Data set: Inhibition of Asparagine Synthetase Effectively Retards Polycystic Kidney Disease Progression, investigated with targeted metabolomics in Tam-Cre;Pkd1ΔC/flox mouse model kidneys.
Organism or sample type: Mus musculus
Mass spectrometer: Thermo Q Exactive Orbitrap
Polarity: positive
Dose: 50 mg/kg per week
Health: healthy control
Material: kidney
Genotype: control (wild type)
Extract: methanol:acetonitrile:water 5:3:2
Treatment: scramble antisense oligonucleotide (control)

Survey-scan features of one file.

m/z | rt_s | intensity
352.321 | 164 | 8.6e4
820.584 | 164 | 7.3e4
427.303 | 164 | 6.8e4
422.347 | 164 | 6.7e4
570.458 | 164 | 1.7e6
464.358 | 164 | 1.1e5
591.387 | 164 | 8.7e4
469.314 | 164 | 6.9e4
87.092 | 165 | 1.3e6
128.118 | 165 | 1.0e6
300.290 | 165 | 2.8e5
115.050 | 165 | 2.4e5
96.068 | 165 | 2.2e5
114.074 | 165 | 2.1e5
100.063 | 165 | 1.9e5
108.068 | 165 | 1.7e5
121.064 | 165 | 1.4e5
531.387 | 165 | 3.8e5
70.065 | 165 | 2.2e5
101.108 | 165 | 1.5e5
547.361 | 166 | 6.8e4
316.230 | 166 | 2.3e5
111.522 | 166 | 8.2e4
510.436 | 166 | 6.6e4
128.118 | 166 | 1.1e6
487.361 | 166 | 8.3e5
126.103 | 166 | 7.7e5
151.098 | 166 | 3.4e5
188.093 | 166 | 1.1e5
443.334 | 166 | 1.8e6
421.352 | 166 | 1.3e5
782.062 | 167 | 7.3e4
420.332 | 167 | 1.6e6
399.308 | 167 | 1.5e6
425.287 | 167 | 1.3e6
377.326 | 167 | 7.7e5
111.020 | 167 | 7.4e5
488.364 | 167 | 2.3e5
195.123 | 167 | 1.7e5
422.384 | 167 | 1.5e5
403.305 | 167 | 1.2e5
448.363 | 167 | 9.8e4
171.138 | 167 | 9.2e4
459.308 | 167 | 7.0e4
446.348 | 167 | 1.2e5
378.358 | 167 | 1.0e5
466.410 | 167 | 1.0e5
326.305 | 167 | 9.6e4
239.149 | 167 | 7.8e4
376.342 | 168 | 1.2e5
794.062 | 168 | 9.4e4
136.087 | 168 | 3.9e5
138.066 | 168 | 1.9e5
108.056 | 168 | 1.0e5
311.256 | 168 | 9.6e4
134.071 | 168 | 8.7e4
177.077 | 168 | 8.3e4
191.093 | 168 | 6.6e4
499.371 | 168 | 6.6e4
350.326 | 169 | 1.4e6
355.282 | 169 | 8.0e5
814.573 | 169 | 4.2e5
333.300 | 169 | 3.4e5
86.953 | 169 | 2.7e5
806.062 | 169 | 1.1e5
790.537 | 169 | 1.1e5
794.567 | 169 | 1.1e5
779.578 | 169 | 1.0e5
854.568 | 169 | 6.7e4
554.176 | 169 | 4.6e5
371.101 | 169 | 1.5e5
559.131 | 169 | 1.1e5
820.077 | 169 | 7.7e4
857.586 | 169 | 7.1e4
81.046 | 169 | 7.3e4
450.379 | 170 | 4.4e5
401.283 | 170 | 1.0e5
99.055 | 170 | 1.5e6
98.512 | 171 | 1.1e6
182.985 | 171 | 6.0e5
400.378 | 171 | 3.2e5
521.385 | 171 | 8.0e4
808.077 | 171 | 7.9e4
269.226 | 171 | 1.3e6
286.229 | 171 | 1.0e6
255.211 | 171 | 1.7e5
358.238 | 171 | 1.1e5
303.232 | 171 | 1.1e5
128.118 | 171 | 1.5e6
126.103 | 171 | 1.1e6
112.087 | 171 | 7.2e5
70.065 | 171 | 3.4e5
319.227 | 171 | 1.5e5
499.372 | 172 | 1.0e5
819.574 | 172 | 8.1e4
401.382 | 172 | 8.5e4
477.358 | 173 | 1.2e5
807.069 | 173 | 8.4e4
540.374 | 173 | 7.0e4
111.522 | 173 | 7.1e4
